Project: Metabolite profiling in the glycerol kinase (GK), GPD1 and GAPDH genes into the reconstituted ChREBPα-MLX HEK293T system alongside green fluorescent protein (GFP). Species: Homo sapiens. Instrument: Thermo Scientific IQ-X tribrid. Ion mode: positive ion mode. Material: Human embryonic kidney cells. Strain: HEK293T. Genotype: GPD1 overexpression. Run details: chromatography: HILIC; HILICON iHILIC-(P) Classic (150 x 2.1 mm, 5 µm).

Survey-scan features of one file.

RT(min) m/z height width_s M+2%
8.49 322.107 5.1e4 8 -
8.52 274.093 4.0e5 8 -
8.52 292.103 2.2e5 8 -
8.52 131.118 1.7e5 9 -
8.52 321.130 7.9e4 8 -
8.52 102.066 5.7e4 18 -
8.52 499.117 5.4e4 6 -
8.54 221.077 4.0e5 8 -
8.54 416.861 3.6e5 4 -
8.54 192.033 2.3e5 13 -
8.54 146.981 1.6e5 61 -
8.54 400.902 1.4e5 6 -
8.54 418.205 1.1e5 8 -
8.54 469.107 1.0e5 4 -
8.54 401.062 8.4e4 6 -
8.54 613.160 8.0e4 12 -
8.54 173.092 7.9e4 82 -
8.54 336.895 7.6e4 6 -
8.54 454.817 7.1e4 4 -
8.54 121.966 6.5e4 150 -
8.54 231.027 5.6e4 11 -
8.54 180.087 4.9e4 10 -
8.54 249.064 3.7e4 8 -
8.57 248.088 4.0e5 10 -
8.57 196.961 2.3e5 6 -
8.57 349.055 1.6e5 7 -
8.57 261.120 1.3e5 7 -
8.57 414.885 1.2e5 9 -
8.57 137.046 7.8e4 7 -
8.57 244.093 7.1e4 9 -
8.57 287.034 4.0e4 12 -
8.57 305.081 3.6e4 9 -
8.59 279.048 5.7e5 7 -
8.59 150.055 1.1e5 54 -
8.59 181.071 7.8e4 7 -
8.61 198.098 5.0e5 7 -
8.61 373.031 6.1e4 7 -
8.61 451.241 6.0e4 9 -
8.61 639.074 4.8e4 7 -
8.61 120.068 4.3e4 33 -
8.61 631.978 3.9e4 7 -
8.64 855.067 6.5e5 6 6
8.64 102.128 5.0e5 12 -
8.64 142.027 2.6e5 9 -
8.64 233.043 2.1e5 7 -
8.64 190.071 2.1e5 28 -
8.64 645.961 1.6e5 7 -
8.64 107.008 7.9e4 6 -
8.64 508.172 6.7e4 9 -
8.64 762.104 6.5e4 6 -
8.64 301.018 6.4e4 7 -
8.64 135.065 5.9e4 7 -
8.64 107.011 5.9e4 9 -
8.64 569.056 5.6e4 6 -
8.64 611.104 5.0e4 9 -
8.64 203.053 4.5e4 6 -
8.66 102.055 6.7e5 35 -
8.66 309.095 5.2e5 26 29
8.66 291.119 4.2e5 8 -
8.66 74.060 3.6e5 70 -
8.66 348.071 3.4e5 9 -
8.66 247.094 3.3e5 6 -
8.66 465.994 2.9e5 9 -
8.66 170.058 2.5e5 34 -
8.66 437.135 2.4e5 6 -
8.66 356.102 1.3e5 6 -
8.66 450.020 1.2e5 9 -
8.66 547.984 1.2e5 7 -
8.66 639.126 1.2e5 6 -
8.66 468.017 1.1e5 6 -
8.66 179.049 1.0e5 32 -
8.66 164.074 9.4e4 8 -
8.66 352.093 8.2e4 8 -
8.66 269.108 6.7e4 238 -
8.66 630.071 6.3e4 6 -
8.66 454.034 6.3e4 6 -
8.66 506.015 6.1e4 6 -
8.66 305.135 5.7e4 6 -
8.66 203.007 5.6e4 21 -
8.66 244.067 5.4e4 7 -
8.66 450.006 5.4e4 6 -
8.66 877.043 5.2e4 6 -
8.66 491.033 4.6e4 6 -
8.66 338.102 4.4e4 14 -
8.66 230.187 3.7e4 12 -
8.69 376.136 1.1e5 6 -
8.69 228.113 8.7e4 18 -
8.69 273.109 5.8e4 8 -
8.69 120.102 4.3e4 49 -
8.71 379.129 2.0e5 9 -
8.71 187.072 9.5e4 9 -
8.71 228.110 7.1e4 15 -
8.71 219.098 5.8e4 12 -
8.71 200.092 4.4e4 6 -
8.71 245.114 4.1e4 6 -
8.71 328.064 3.8e4 8 -
8.74 324.060 1.8e5 8 -
8.74 228.089 7.9e4 9 -
8.74 465.184 5.0e4 11 -
8.77 290.146 9.9e4 12 -
